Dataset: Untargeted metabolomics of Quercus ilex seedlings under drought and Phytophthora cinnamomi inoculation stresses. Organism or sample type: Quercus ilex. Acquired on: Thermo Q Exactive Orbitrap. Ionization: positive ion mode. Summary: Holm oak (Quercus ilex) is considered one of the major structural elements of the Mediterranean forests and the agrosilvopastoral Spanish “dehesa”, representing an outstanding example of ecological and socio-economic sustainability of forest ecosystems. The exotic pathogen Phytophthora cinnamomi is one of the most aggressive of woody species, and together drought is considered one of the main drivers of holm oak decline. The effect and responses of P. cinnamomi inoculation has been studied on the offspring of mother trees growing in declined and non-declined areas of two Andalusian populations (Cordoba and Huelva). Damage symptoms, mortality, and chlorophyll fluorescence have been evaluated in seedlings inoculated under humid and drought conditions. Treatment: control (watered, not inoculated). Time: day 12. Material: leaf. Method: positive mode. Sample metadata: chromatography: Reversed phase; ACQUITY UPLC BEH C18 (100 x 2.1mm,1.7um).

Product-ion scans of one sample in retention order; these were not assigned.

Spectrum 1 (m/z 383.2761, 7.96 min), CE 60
59.046|0.01
61.894|0.01
91.054|0.01
163.020|0.01
212.027|0.01
294.342|0.01
314.192|0.01
353.263|0.01
383.277|1.00

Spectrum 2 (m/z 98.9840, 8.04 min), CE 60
62.963|0.01
80.973|0.02
98.984|1.00

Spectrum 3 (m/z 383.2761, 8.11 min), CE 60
91.054|0.01
287.825|0.01
353.265|0.01
383.277|1.00

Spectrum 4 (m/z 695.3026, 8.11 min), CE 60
85.930|0.01
152.075|0.01
159.042|0.02
232.941|0.01
347.874|0.01
351.145|0.08
610.241|0.02
695.303|1.00

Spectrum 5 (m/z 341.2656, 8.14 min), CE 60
53.022|0.02
55.054|0.02
67.054|0.02
69.070|0.03
81.070|0.04
91.054|0.04
93.070|0.03
95.018|0.02
95.085|0.04
105.070|0.03
107.086|0.02
197.120|0.03
292.352|0.03
341.266|1.00

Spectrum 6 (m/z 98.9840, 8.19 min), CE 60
62.963|0.01
80.973|0.02
98.984|1.00

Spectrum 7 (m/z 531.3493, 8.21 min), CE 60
59.036|0.03
59.039|0.03
132.836|0.02
138.916|0.01
189.039|0.01
351.286|0.02
531.350|1.00

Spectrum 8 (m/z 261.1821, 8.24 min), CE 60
56.965|0.03
59.080|0.02
89.071|0.02
89.103|0.02
91.054|0.02
105.070|0.03
136.931|0.02
154.941|0.03
246.004|0.02
261.182|1.00

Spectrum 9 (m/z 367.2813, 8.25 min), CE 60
56.965|0.01
81.069|0.02
116.005|0.01
288.167|0.01
297.956|0.01
367.282|1.00

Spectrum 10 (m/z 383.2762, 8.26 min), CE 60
91.450|0.03
95.819|0.02
353.266|0.01
383.277|1.00

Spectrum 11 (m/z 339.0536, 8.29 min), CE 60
79.054|0.39
81.070|0.47
89.927|0.23
91.054|0.27
93.070|0.42
95.049|0.27
95.086|0.29
105.070|0.22
107.085|0.29
121.101|0.31
279.054|0.26
339.054|1.00

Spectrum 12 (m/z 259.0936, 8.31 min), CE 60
62.957|0.78
69.070|0.92
79.054|0.92
132.963|1.00
168.926|0.89
